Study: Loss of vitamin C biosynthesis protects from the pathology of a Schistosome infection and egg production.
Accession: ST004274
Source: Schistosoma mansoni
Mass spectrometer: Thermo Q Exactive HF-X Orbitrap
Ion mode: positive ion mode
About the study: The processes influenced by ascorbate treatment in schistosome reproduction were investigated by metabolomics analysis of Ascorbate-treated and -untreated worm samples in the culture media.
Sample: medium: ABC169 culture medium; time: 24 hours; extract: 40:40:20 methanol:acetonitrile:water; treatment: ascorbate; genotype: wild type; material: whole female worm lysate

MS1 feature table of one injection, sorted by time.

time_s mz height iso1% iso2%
159 150.055 2.0e5 - -
159 221.034 2.0e5 - -
159 324.845 1.4e5 - -
159 807.634 1.4e5 - -
159 322.847 1.4e5 - -
159 155.081 1.3e5 - -
159 805.618 1.1e5 - -
159 223.032 1.0e5 - -
159 81.988 8.7e4 - -
159 99.091 7.7e4 - -
160 258.279 1.7e6 - -
160 118.084 9.2e5 - -
160 235.912 6.4e5 - -
160 237.911 2.0e5 - -
161 729.588 1.5e6 43 -
161 783.636 1.3e6 51 22
161 755.605 9.7e5 62 -
161 757.619 8.8e5 50 -
161 264.268 6.9e5 - -
161 86.060 3.4e5 - -
161 314.305 2.8e5 - -
161 753.589 2.6e5 - -
161 590.425 1.5e5 - -
161 699.543 1.1e5 - -
163 703.573 1.7e6 51 9
163 165.102 1.3e6 - -
163 120.065 9.3e5 - -
163 781.620 5.7e5 58 -
163 727.572 3.7e5 44 -
163 634.479 2.5e5 - -
164 423.429 1.7e6 26 -
164 608.463 1.7e6 47 -
164 675.542 1.5e6 43 -
164 252.268 1.2e6 19 -
164 673.526 7.6e5 58 -
164 160.133 3.9e5 - -
164 190.143 2.8e5 - -
164 146.117 2.7e5 - -
164 594.375 2.5e5 - -
165 576.401 1.8e6 22 -
